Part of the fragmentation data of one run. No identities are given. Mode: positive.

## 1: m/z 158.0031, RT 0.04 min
Large (40-100%): 97.0078,125.0027
Medium (10-40%): 106.9921
Small (0-10%): 78.9973,148.0187

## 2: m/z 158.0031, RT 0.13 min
Large (40-100%): 97.0078,125.0027
Medium (10-40%): 106.9921
Small (0-10%): 78.9973,148.0187

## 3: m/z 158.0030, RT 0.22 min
Large (40-100%): 97.0078,125.0027
Medium (10-40%): 106.9921
Small (0-10%): 78.9973

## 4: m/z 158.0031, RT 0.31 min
Large (40-100%): 97.0077,125.0026
Medium (10-40%): 106.9920
Small (0-10%): 78.9973,148.0187

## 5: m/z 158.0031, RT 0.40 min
Large (40-100%): 97.0077,106.9921,125.0026
Small (0-10%): 78.9973

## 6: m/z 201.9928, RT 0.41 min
Large (40-100%): 97.0078,130.0082,148.0187
Medium (10-40%): 78.9973,120.0238
Small (0-10%): 102.0133,150.9821,166.0501,168.9927,178.9778

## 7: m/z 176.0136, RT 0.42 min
Large (40-100%): 122.0194
Medium (10-40%): 97.0078,106.9921,125.0027
Small (0-10%): 78.9974,104.0087,148.0187,158.0033,166.0291,176.0138

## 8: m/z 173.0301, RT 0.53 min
Large (40-100%): 122.0194,150.0144
Medium (10-40%): 99.0034,132.0037
Small (0-10%): 97.0078

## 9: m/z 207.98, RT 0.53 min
Large (40-100%): 184.9693
Medium (10-40%): 166.9715,173.9821,174.9852
Small (0-10%): 168.9900,182.9873,202.9803,203.9719

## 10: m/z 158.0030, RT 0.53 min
Large (40-100%): 97.0075,106.9918,125.0023
Medium (10-40%): 78.9971
Small (0-10%): 158.0028

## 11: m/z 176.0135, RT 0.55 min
Large (40-100%): 106.9918,125.0023
Medium (10-40%): 97.0075,158.0027
Small (0-10%): 78.9971,130.0077,148.0183,176.0132

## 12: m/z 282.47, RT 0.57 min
Large (40-100%): 222.9616,235.9931,247.9589,256.9634,267.9498,270.9616
Medium (10-40%): 230.9199,238.9507,239.9357,240.9720,249.9522,253.9539,254.0035,254.9448,258.9615,261.9564,263.9879,272.9559,273.9349,276.9553
Small (0-10%): 192.0031,210.9552,212.9332,216.9669,226.9493,228.9680,233.9625,244.9324,244.9612,248.9374,248.9591,255.9236,259.9070,263.9511,268.9464,279.9335

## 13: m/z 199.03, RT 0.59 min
Large (40-100%): 125.0027,158.0032
Medium (10-40%): 80.9481,82.9451,97.0078,106.9921,176.0137
Small (0-10%): 78.9973,140.9716

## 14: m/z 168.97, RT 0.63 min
Large (40-100%): 90.9768,128.0195
Medium (10-40%): 100.0246,146.0300,168.9667
Small (0-10%): 82.0141,86.9928,105.0035,110.0088,118.0351,123.0141,145.9242,151.0358

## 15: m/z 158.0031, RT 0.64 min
Large (40-100%): 97.0077,106.9920,125.0025
Small (0-10%): 78.9972,148.0186

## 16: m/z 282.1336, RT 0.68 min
Large (40-100%): 282.1339
Medium (10-40%): 178.0865,194.1179,224.0923,236.1285
Small (0-10%): 80.0497,93.0700,94.0652,105.0700,107.0857,111.0806,126.0551,131.0857,132.0809,133.0651,134.0965,149.0964,151.0756,160.0760,161.0962,163.1121,164.0707,172.0607,176.1073,190.1230,191.1069,206.0815,209.1174,212.9325,218.1182,222.1128,230.9430,240.1235,240.9274,258.9374,264.1229

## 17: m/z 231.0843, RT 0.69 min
Large (40-100%): 212.9326,231.0845
Medium (10-40%): 184.9375,202.9037,202.9480,220.9144
Small (0-10%): 86.0593,166.9712,174.9533,184.9822,194.9664,198.9535,199.0582,206.9351,212.9681,216.9185,216.9636,220.9548

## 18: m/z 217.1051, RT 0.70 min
Large (40-100%): 217.1052
Medium (10-40%): 193.9790
Small (0-10%): 134.8530,147.0234,149.0026,151.9392,152.9381,159.0236,163.9863,166.9718,171.0237,173.1076,174.9538,174.9826,175.0186,175.8795,176.0136,180.9873,184.9377,186.9775,189.0343,192.9779,193.8903,196.9614,197.9852,198.9534,198.9852,202.9042,202.9480,202.9778,203.0154,206.9405,211.9011,211.9899,214.9289,214.9726

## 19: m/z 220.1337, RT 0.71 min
Large (40-100%): 198.9795,203.9718,220.1337
Medium (10-40%): 155.9337,179.9899,184.9821,196.9328
Small (0-10%): 97.0077,137.9230,151.0186,161.9792,170.9843,173.9436,174.1281,175.9768,176.1072,178.9493,178.9708,188.9949,189.9739,191.9906,193.9872,194.9653,196.9692,202.1231,205.9884,212.9773,214.9433,214.9795

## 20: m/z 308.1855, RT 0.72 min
Large (40-100%): 308.1856
Medium (10-40%): 258.9582,273.9354,282.9403,284.9068,291.9458
Small (0-10%): 116.9718,121.9668,123.1045,139.9882,194.9662,243.8780,249.9529,255.9249,256.9636,263.9508,264.9286,265.9673,267.9645,268.9434,270.9649,272.9558,274.9229,274.9483,275.9507,277.9483,279.9357,284.9553,285.0245,285.0616,286.9530,288.9348,293.9608,300.9520,302.9170,302.9490

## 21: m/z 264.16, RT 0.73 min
Large (40-100%): 222.9615
Medium (10-40%): 178.9715,240.9718,247.9587,256.9640,264.1596
Small (0-10%): 192.0030,194.9663,196.0972,214.9715,228.9689,233.9617,235.9931,242.9664,254.0034,261.9560

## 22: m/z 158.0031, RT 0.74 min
Large (40-100%): 97.0076,106.9919,125.0024
Medium (10-40%): 78.9972
Small (0-10%): 158.0029

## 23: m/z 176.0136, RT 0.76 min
Large (40-100%): 106.9920,125.0026
Medium (10-40%): 97.0077,158.0030,176.0135
Small (0-10%): 78.9972,130.0079,148.0186

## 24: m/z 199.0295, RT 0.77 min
Large (40-100%): 125.0027,158.0032
Medium (10-40%): 97.0078,106.9921,176.0137
Small (0-10%): 78.9973,148.0187,184.9690

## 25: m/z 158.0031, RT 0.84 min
Large (40-100%): 97.0076,106.9919,125.0025
Medium (10-40%): 78.9972
Small (0-10%): 158.0029

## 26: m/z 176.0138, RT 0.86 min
Large (40-100%): 106.9920,125.0025
Medium (10-40%): 97.0077,158.0030,176.0135
Small (0-10%): 78.9972,130.0078,148.0185

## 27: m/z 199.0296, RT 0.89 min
Large (40-100%): 106.9921,125.0027,158.0032
Medium (10-40%): 97.0078,176.0137
Small (0-10%): 78.9973,148.0187

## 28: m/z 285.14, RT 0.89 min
Large (40-100%): 197.0924,239.1031,252.1108,270.1212
Medium (10-40%): 185.0924,224.1162,225.1239,226.1318,239.1397,241.0824
Small (0-10%): 138.0553,138.0913,149.0715,178.0866,191.1177,193.0977,195.1132,198.0981,213.0881,233.9609,238.1313,244.1316,247.9585,249.1235,253.1172,256.9640,261.9569,262.1198,267.1347,267.1703,270.9617

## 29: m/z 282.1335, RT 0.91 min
Large (40-100%): 282.1340
Medium (10-40%): 178.0867,194.1179,224.0923,236.1285
Small (0-10%): 80.0497,105.0701,111.0812,132.0811,149.0964,151.0757,160.0761,176.1071,191.1069,194.9657,204.0582,212.9324,213.0707,218.1184,222.1124,222.9616,230.9427,235.9932,240.1234,240.9279,240.9762,241.0659,247.9598,254.0038,256.9647,258.9373,259.0397,261.9561,263.9865,264.1239,270.9625

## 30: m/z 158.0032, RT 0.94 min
Large (40-100%): 97.0076,106.9919,125.0024
Medium (10-40%): 78.9972
Small (0-10%): 158.0029

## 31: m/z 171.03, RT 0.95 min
Large (40-100%): 97.0078,120.0238,130.0081,148.0187
Small (0-10%): 78.9973,102.0131,133.0078,147.0235

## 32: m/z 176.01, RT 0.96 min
Large (40-100%): 106.9919,125.0025
Medium (10-40%): 97.0076,158.0029,176.0135
Small (0-10%): 78.9972,130.0078,148.0185

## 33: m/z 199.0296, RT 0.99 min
Large (40-100%): 106.9921,125.0026,158.0031
Medium (10-40%): 97.0077,176.0136
Small (0-10%): 78.9973,148.0187

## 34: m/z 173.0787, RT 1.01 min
Large (40-100%): 122.0194,150.0144
Medium (10-40%): 90.9034,99.0034,132.0037,149.9407,173.0788
Small (0-10%): 97.0077,105.9350,123.9455,128.9509,131.9300,146.9615,167.9513

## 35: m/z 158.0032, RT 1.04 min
Large (40-100%): 97.0076,106.9919,125.0024
Medium (10-40%): 78.9972
Small (0-10%): 158.0029

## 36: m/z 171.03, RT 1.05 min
Large (40-100%): 97.0078,120.0238,130.0082,148.0187
Small (0-10%): 78.9973,102.0131,140.1073

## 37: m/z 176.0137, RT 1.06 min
Large (40-100%): 106.9919,125.0025
Medium (10-40%): 97.0076,158.0030,176.0135
Small (0-10%): 78.9972,130.0078,148.0185

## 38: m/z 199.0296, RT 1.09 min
Large (40-100%): 106.9921,125.0027,158.0031
Medium (10-40%): 97.0077,176.0136
Small (0-10%): 78.9973,148.0187

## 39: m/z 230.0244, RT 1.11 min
Large (40-100%): 207.0084
Medium (10-40%): 111.0234,121.0078,139.0184
Small (0-10%): 97.0078,163.0185,164.9980,179.0134,188.9975,192.9928,230.0247

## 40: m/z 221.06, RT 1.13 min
Large (40-100%): 125.0027,152.9977
Medium (10-40%): 97.0078,106.9921,134.9870,174.9853
Small (0-10%): 78.9972,175.0178,175.0872,179.9900,184.9819,193.0295,198.0012,198.9795,203.0502,203.0825,203.9717,221.0596

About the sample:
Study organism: Pseudonitzschia
Instrument: Q-Exactive
Preparation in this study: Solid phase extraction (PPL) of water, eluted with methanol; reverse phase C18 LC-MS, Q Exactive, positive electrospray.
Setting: coastal seawater site
Extract: unfiltered
Material: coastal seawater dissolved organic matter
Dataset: Pseudonitzschia Metabolomes
MassIVE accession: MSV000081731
